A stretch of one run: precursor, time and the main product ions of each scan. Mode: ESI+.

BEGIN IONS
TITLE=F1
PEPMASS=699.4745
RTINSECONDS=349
699.477 100
697.516 7
697.475 5
696.496 5
696.993 4
244.164 4
337.108 2
682.435 2
313.193 2
302.208 2
443.260 2
157.117 1
187.135 1
117.090 1
688.478 1
257.202 1
455.379 1
321.242 1
END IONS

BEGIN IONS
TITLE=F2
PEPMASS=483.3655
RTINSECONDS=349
483.366 100
481.359 19
480.371 6
133.082 4
466.384 4
125.076 3
407.345 3
467.399 3
230.148 2
281.248 2
141.126 2
463.361 2
147.037 2
359.172 2
307.203 2
125.056 2
127.143 2
89.055 2
END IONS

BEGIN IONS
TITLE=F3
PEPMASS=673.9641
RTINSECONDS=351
671.469 100
671.505 95
87.038 41
365.137 41
117.086 36
200.119 29
81.025 23
108.079 22
137.101 17
186.120 15
175.131 14
115.069 13
670.471 11
233.174 11
203.122 10
563.361 10
262.195 9
670.947 9
END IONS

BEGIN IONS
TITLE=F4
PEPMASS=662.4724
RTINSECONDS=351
87.037 100
659.498 98
117.086 97
658.930 68
175.131 63
115.071 60
659.434 57
660.484 55
99.074 53
137.104 53
467.307 52
215.142 41
525.347 40
380.245 39
101.091 36
157.115 33
331.208 32
438.293 31
END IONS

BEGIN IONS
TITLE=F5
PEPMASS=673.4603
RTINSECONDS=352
671.483 100
673.463 33
229.137 30
87.036 28
233.174 27
175.128 21
670.489 17
200.119 16
117.086 15
670.959 13
365.137 11
258.157 11
157.119 10
185.111 10
81.025 9
101.090 9
505.343 9
219.820 9
END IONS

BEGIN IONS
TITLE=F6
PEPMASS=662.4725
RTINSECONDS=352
659.446 100
87.038 95
659.496 85
438.288 71
658.925 60
409.261 58
117.086 51
175.130 50
157.116 44
273.185 40
447.290 40
525.847 35
267.176 34
660.510 34
233.175 32
467.816 31
108.080 30
302.208 29
END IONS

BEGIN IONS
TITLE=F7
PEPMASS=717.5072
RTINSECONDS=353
715.524 100
117.086 48
215.143 39
186.122 31
447.289 29
233.173 29
175.128 27
273.185 27
244.167 27
389.249 21
714.511 20
157.100 20
331.227 16
563.377 15
505.332 15
714.546 15
157.120 14
81.026 13
END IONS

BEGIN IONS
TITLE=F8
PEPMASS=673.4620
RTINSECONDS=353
671.505 100
365.132 22
258.160 15
673.471 15
157.117 14
670.450 14
670.490 13
87.038 12
229.142 11
175.127 10
233.175 10
200.116 10
337.102 9
81.026 9
115.071 8
475.291 7
287.176 7
101.088 6
END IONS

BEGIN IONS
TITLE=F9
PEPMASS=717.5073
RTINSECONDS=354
715.533 100
186.121 79
215.143 50
175.130 48
244.165 48
117.086 43
233.170 36
273.187 31
447.293 27
389.247 26
331.228 24
505.333 22
714.522 22
563.368 19
157.101 19
679.454 17
99.076 16
115.069 15
END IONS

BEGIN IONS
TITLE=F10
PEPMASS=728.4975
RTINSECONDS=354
728.496 100
337.103 62
724.972 15
725.543 13
725.469 9
726.536 7
117.087 7
338.107 7
175.129 5
726.013 5
186.121 5
108.081 5
244.164 5
233.171 4
724.458 4
166.121 4
724.542 4
177.113 4
END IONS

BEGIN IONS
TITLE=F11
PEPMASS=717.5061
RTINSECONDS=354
715.531 100
215.142 80
175.130 78
244.165 77
186.123 76
117.086 52
233.172 51
389.249 45
447.291 41
302.207 39
157.099 35
273.188 31
563.374 29
157.119 28
505.337 25
81.026 24
101.092 22
331.208 22
END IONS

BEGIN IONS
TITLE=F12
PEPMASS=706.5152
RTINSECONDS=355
233.173 100
204.150 91
117.086 85
175.130 75
108.082 75
137.102 68
365.138 59
702.954 43
166.125 34
262.194 33
291.216 27
703.456 26
115.069 23
157.119 23
99.075 23
195.147 23
703.536 18
101.090 17
END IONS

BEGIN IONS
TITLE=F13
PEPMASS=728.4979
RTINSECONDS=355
728.497 100
337.104 13
724.968 9
725.473 6
117.086 6
175.128 6
726.549 5
725.552 5
233.174 5
186.121 5
166.125 4
338.110 4
244.168 4
447.296 3
137.102 3
724.457 3
726.014 3
415.358 2
END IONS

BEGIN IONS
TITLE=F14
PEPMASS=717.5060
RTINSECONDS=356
215.144 100
186.121 98
715.534 77
117.086 65
244.164 65
273.185 60
175.130 55
447.298 38
505.333 36
563.375 34
302.205 33
389.251 29
157.100 29
233.174 26
621.422 25
157.116 25
99.075 25
115.071 23
END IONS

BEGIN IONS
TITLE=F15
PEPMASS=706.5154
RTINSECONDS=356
175.129 100
233.173 78
117.086 61
137.102 58
365.133 54
166.124 46
108.080 41
204.152 40
291.217 39
262.196 36
115.071 36
702.952 30
157.118 28
99.073 25
703.529 24
195.144 21
703.452 20
425.309 19
END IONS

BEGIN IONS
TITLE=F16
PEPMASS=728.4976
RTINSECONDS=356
728.496 100
117.085 5
725.550 4
725.510 4
725.472 3
724.964 3
166.125 3
726.526 3
726.021 2
447.293 2
389.257 2
679.466 2
175.131 2
215.146 2
621.418 2
273.190 2
563.381 2
224.168 1
END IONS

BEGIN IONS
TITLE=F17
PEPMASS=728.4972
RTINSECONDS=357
728.497 100
725.555 6
726.522 5
175.130 5
725.525 4
233.170 4
108.080 4
724.959 3
215.143 3
302.206 3
726.014 3
117.086 3
166.127 3
157.120 2
115.072 2
389.251 2
317.890 2
273.189 2
END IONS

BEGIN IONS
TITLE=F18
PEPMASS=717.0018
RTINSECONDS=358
713.477 100
713.975 83
714.476 83
273.185 55
215.142 52
117.087 39
715.495 38
186.120 37
175.130 36
302.210 34
185.115 33
115.069 30
505.335 28
389.250 28
81.024 27
214.133 27
157.099 26
233.171 26
END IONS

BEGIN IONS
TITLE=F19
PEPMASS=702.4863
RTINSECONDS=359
233.173 100
87.038 96
200.119 78
175.130 75
365.137 73
117.085 53
699.517 51
700.489 43
137.102 40
262.191 38
229.140 34
157.120 31
287.180 27
291.211 26
258.161 25
111.112 24
115.069 24
261.171 23
END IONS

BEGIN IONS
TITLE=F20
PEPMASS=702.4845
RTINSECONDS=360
117.087 100
365.131 88
200.118 85
175.128 73
233.175 68
699.473 61
87.039 55
699.513 47
115.070 43
287.184 43
699.988 41
229.142 31
700.505 31
417.244 28
99.075 27
700.447 26
699.565 26
108.080 23
END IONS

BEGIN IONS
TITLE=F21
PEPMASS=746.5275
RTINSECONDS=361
744.844 100
186.121 89
244.166 77
273.185 73
215.142 68
117.085 64
175.128 43
621.419 41
302.208 39
743.544 35
746.535 35
157.104 30
233.174 28
505.343 25
447.299 24
563.376 22
302.709 22
743.504 22
END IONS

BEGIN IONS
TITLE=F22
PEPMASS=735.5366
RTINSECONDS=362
175.131 100
233.173 76
108.081 71
117.087 55
291.215 46
204.151 38
137.103 33
166.124 31
157.117 30
99.074 30
115.072 27
262.195 27
195.147 23
367.262 14
733.486 14
273.189 13
309.227 13
87.039 13
END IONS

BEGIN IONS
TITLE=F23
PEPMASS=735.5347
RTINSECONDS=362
233.174 100
175.130 81
117.086 54
204.152 50
262.193 40
108.080 40
291.215 39
166.126 34
137.103 32
99.075 28
115.071 24
157.118 19
195.147 14
224.168 13
101.090 12
176.134 11
735.528 10
732.594 10
END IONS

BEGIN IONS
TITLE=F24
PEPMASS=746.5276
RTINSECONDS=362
215.142 100
744.843 75
186.120 63
117.086 60
175.131 52
273.185 48
621.419 45
563.383 44
244.162 42
505.332 38
302.206 38
447.297 33
389.251 33
737.500 30
743.552 29
679.455 28
243.159 27
99.074 27
END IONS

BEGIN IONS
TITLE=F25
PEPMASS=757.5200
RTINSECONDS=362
757.519 100
755.571 9
754.545 4
389.249 3
753.543 3
457.312 2
755.053 2
753.580 2
755.478 2
186.117 2
206.141 2
157.098 1
117.087 1
175.135 1
235.166 1
275.197 1
445.238 1
485.335 1
END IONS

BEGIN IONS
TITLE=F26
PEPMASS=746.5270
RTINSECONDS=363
186.122 100
215.143 97
273.185 86
244.164 78
117.086 67
175.130 64
302.208 59
744.843 48
233.175 44
115.070 37
389.255 36
505.336 35
621.418 33
157.099 33
447.291 31
563.375 31
99.075 28
737.505 27
END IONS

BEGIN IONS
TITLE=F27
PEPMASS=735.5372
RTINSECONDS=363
175.131 100
117.086 97
233.174 93
204.151 74
108.081 68
262.195 61
137.102 56
291.215 49
166.124 41
157.120 29
115.072 28
99.075 27
195.146 22
349.259 17
101.090 16
176.132 15
425.316 14
732.566 13
END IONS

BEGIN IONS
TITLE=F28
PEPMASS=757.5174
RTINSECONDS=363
757.518 100
755.564 8
755.047 3
244.169 2
445.238 2
754.507 2
753.567 2
753.491 1
447.304 1
754.605 1
215.143 1
117.087 1
186.122 1
273.180 1
754.558 1
233.169 1
177.107 1
157.099 1
END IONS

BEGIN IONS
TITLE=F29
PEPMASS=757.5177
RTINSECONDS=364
757.517 100
755.560 6
755.039 3
445.232 2
754.545 2
117.085 2
337.103 2
157.100 1
621.415 1
753.552 1
273.185 1
215.143 1
753.490 1
233.170 1
755.457 1
175.130 1
149.054 1
754.488 1
END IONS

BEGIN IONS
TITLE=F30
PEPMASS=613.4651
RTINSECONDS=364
613.462 100
611.485 10
611.427 7
124.083 5
173.114 5
610.918 4
239.159 4
610.453 4
425.340 4
333.199 4
610.509 3
311.224 3
411.348 3
464.234 3
216.166 3
137.101 3
175.076 3
405.353 3
END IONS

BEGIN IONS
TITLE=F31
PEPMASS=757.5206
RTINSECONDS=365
757.517 100
755.554 6
754.515 2
754.560 2
755.998 2
215.140 2
445.234 2
755.041 2
115.070 2
447.292 2
117.085 1
233.172 1
753.556 1
755.473 1
425.320 1
737.503 1
302.708 1
563.373 1
END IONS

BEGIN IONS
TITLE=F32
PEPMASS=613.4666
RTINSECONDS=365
613.466 100
611.475 9
611.432 9
610.454 4
117.085 4
240.179 4
610.931 4
133.091 4
177.160 4
611.923 4
85.098 3
322.184 3
239.163 3
365.140 3
177.101 3
210.105 3
600.460 3
309.311 3
END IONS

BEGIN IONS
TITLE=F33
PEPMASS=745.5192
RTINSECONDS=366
186.121 100
742.997 94
273.185 80
742.497 77
215.142 70
117.086 69
244.165 67
157.119 50
175.129 50
389.253 50
743.497 47
505.335 46
302.206 39
447.290 38
185.112 31
233.172 29
745.513 28
429.376 27
END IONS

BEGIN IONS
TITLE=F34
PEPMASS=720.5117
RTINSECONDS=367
117.086 100
175.130 83
233.173 78
108.081 48
99.075 36
166.122 30
291.214 30
717.537 28
195.143 27
115.070 26
87.036 24
137.102 19
159.133 14
101.090 14
117.066 13
118.090 13
204.155 13
465.332 12
END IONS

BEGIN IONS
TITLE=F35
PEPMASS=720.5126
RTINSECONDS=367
117.087 100
175.130 78
108.080 75
233.172 52
115.071 42
291.214 30
157.119 29
166.126 22
195.146 22
137.103 21
87.037 16
99.076 16
718.554 15
101.090 14
717.552 14
176.132 14
204.150 12
231.157 10
END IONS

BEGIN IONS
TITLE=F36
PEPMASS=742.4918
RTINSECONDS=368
739.569 100
742.496 94
740.576 39
244.163 26
429.373 22
740.515 22
186.118 21
233.170 17
117.087 16
738.560 15
115.072 14
679.466 14
273.185 14
621.417 12
291.214 11
137.103 11
302.207 10
505.343 10
END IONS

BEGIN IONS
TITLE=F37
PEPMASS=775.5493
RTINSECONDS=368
771.589 100
772.593 96
273.189 82
244.165 67
773.589 66
117.086 60
175.128 57
429.373 43
157.120 42
302.210 41
691.495 40
447.299 40
737.508 38
157.101 36
692.502 35
186.117 34
215.144 30
99.075 28
END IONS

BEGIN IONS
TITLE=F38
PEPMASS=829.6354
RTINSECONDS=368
829.636 100
827.619 45
826.601 12
825.641 6
825.605 5
515.401 4
826.661 4
166.124 3
233.173 3
517.419 3
786.041 3
115.071 3
224.163 3
410.152 3
573.368 3
95.041 3
742.505 2
619.889 2
END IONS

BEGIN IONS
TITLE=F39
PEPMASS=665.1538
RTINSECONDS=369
663.463 100
423.362 90
233.176 90
662.466 46
166.126 41
87.038 41
117.083 38
424.369 29
137.104 29
234.173 27
175.137 26
115.073 26
495.263 24
661.943 22
99.079 22
159.137 21
195.148 20
176.136 20
END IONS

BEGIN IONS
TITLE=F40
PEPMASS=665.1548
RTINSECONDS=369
117.086 100
175.131 96
663.462 88
108.082 62
233.171 58
423.364 54
99.074 51
87.036 34
661.939 34
137.102 33
166.125 31
291.219 31
115.069 28
661.443 25
662.956 22
662.463 22
663.534 20
176.133 18
END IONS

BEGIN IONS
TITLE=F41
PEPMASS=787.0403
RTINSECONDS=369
787.043 100
783.593 58
365.135 21
784.587 19
337.107 9
784.203 8
175.129 7
389.250 6
783.671 6
783.871 5
471.313 4
87.039 4
785.454 4
157.122 3
178.125 3
446.246 3
784.067 3
366.130 3
END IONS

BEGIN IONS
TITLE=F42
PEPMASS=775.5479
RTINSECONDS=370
244.164 100
186.121 80
117.086 76
273.185 73
215.143 66
175.130 57
115.071 39
233.170 39
505.332 38
157.118 37
771.592 34
563.374 34
389.257 30
331.727 29
331.221 29
737.507 28
99.075 28
679.460 28
END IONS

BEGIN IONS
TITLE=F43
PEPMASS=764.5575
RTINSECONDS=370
233.174 100
175.130 79
108.081 62
137.102 51
117.086 46
291.215 44
204.151 43
166.124 35
157.119 28
99.075 25
87.038 23
262.197 23
195.147 23
349.248 17
176.135 17
307.261 14
367.269 13
101.090 12
END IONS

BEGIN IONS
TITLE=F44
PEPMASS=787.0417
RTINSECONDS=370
787.039 100
785.533 27
783.594 25
784.588 16
783.542 11
365.134 7
784.056 4
785.054 4
117.086 4
215.140 3
175.130 3
331.207 3
337.103 3
424.373 3
157.119 3
785.010 3
244.163 2
184.072 2
END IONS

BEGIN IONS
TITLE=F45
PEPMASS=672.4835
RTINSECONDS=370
117.086 100
175.133 91
186.121 54
215.143 52
157.097 46
195.802 43
108.079 36
233.174 34
505.336 34
425.378 34
670.495 29
115.074 28
87.038 27
245.137 27
669.485 26
99.073 24
166.123 24
563.368 24
END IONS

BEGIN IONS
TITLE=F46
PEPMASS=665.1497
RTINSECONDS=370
175.132 100
117.085 62
108.081 57
663.459 52
137.101 50
233.170 35
115.071 31
662.458 30
157.122 23
291.210 22
661.453 20
166.127 18
349.261 18
661.945 16
363.306 16
496.261 15
99.073 15
195.144 14
END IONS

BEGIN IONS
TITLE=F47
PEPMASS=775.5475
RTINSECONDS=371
186.120 100
273.185 85
117.085 70
244.165 70
215.144 66
233.174 52
447.292 51
505.336 41
563.374 39
175.131 38
389.251 32
115.072 28
621.415 27
185.114 27
157.120 27
737.495 27
302.206 26
81.024 23
END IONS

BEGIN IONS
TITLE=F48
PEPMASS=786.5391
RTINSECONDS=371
786.540 100
783.595 12
784.595 9
365.132 4
783.875 3
782.609 3
175.130 3
447.294 2
784.059 2
785.026 2
233.175 2
117.086 2
563.380 1
505.333 1
738.485 1
784.918 1
360.757 1
389.260 1
END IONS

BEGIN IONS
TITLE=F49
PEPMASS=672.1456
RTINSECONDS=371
166.124 100
175.132 100
425.377 94
117.086 94
233.173 67
215.144 57
157.120 49
195.145 48
137.103 42
108.082 41
195.800 41
205.191 40
621.422 35
447.295 34
389.248 30
273.182 27
244.162 26
669.495 24
END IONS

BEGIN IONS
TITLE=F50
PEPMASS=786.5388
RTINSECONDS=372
786.539 100
783.594 7
784.585 6
784.057 4
783.532 3
365.136 2
244.166 2
117.087 2
782.574 2
445.231 1
783.873 1
302.207 1
175.130 1
505.331 1
273.184 1
186.117 1
619.408 1
390.257 1
END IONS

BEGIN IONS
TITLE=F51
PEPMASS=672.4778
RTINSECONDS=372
137.103 100
233.175 60
175.129 54
166.127 41
117.085 41
99.075 40
157.119 37
425.379 34
244.161 29
563.378 29
669.525 25
108.080 25
185.119 24
205.190 23
273.199 22
195.799 22
423.365 21
81.022 19
END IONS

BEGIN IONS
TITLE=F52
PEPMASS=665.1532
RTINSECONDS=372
175.130 100
117.087 92
663.468 91
663.516 88
233.172 68
108.081 58
137.101 38
291.216 33
176.134 29
166.123 29
115.068 28
661.452 26
87.038 22
99.075 22
101.091 20
662.432 17
483.357 17
349.254 17
END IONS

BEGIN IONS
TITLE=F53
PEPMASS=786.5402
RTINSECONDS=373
786.539 100
783.594 5
784.061 4
784.568 4
215.142 1
331.231 1
273.188 1
447.290 1
365.136 1
505.325 1
244.164 1
233.171 1
302.200 1
157.119 1
389.243 1
175.133 1
782.614 1
186.120 1
END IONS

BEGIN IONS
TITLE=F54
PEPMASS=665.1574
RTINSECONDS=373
117.087 100
175.130 97
663.475 94
663.515 92
233.174 60
108.081 60
115.070 50
157.122 36
166.125 32
87.039 32
137.103 30
195.147 28
204.150 28
291.217 25
661.490 24
173.111 17
662.491 17
495.268 16
END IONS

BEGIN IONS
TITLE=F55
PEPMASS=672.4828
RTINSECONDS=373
108.080 100
117.087 93
505.337 80
233.178 66
166.126 58
423.366 54
137.104 50
215.149 50
447.290 44
99.077 43
195.802 43
325.271 42
302.218 42
244.165 41
447.311 41
389.251 38
175.129 38
115.071 37
END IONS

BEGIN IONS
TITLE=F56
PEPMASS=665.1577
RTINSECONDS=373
117.086 100
175.130 84
663.515 75
108.081 52
663.463 51
233.173 48
115.070 45
137.102 38
87.038 36
166.125 20
99.071 20
157.117 16
118.088 16
173.111 13
465.337 13
484.354 12
195.145 12
176.135 11
END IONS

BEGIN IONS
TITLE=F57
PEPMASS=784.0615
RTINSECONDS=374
781.606 100
784.059 48
117.086 42
780.564 41
782.532 29
781.504 28
447.313 26
447.284 25
505.360 25
273.188 24
679.469 24
365.135 23
737.500 23
302.210 23
186.122 21
778.216 21
215.161 20
175.124 19
END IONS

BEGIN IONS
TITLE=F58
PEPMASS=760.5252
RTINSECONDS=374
233.174 100
175.130 92
117.085 88
204.150 64
115.070 62
87.038 58
166.124 55
291.217 54
108.081 52
157.117 44
137.102 40
195.146 33
262.195 32
101.091 30
99.074 24
349.258 22
367.265 19
425.315 17
END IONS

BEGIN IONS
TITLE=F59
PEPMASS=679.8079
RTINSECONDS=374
365.135 100
337.103 38
366.140 15
338.107 7
247.830 5
438.290 5
677.483 5
117.088 4
467.808 3
175.129 3
467.300 3
677.531 3
423.363 3
409.767 3
215.140 2
115.070 2
305.868 2
410.271 2
END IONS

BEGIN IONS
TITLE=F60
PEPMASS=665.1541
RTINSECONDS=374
117.086 100
175.130 94
233.171 91
663.517 82
108.081 76
663.458 48
115.070 47
87.038 35
291.214 28
99.074 26
137.101 26
166.124 20
195.146 19
157.122 15
262.196 13
367.270 12
551.327 11
599.435 10
END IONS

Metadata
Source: Homo sapiens
Acquired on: maXis
Clinical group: healthy
Material: skin
Project: DrugMetabolism
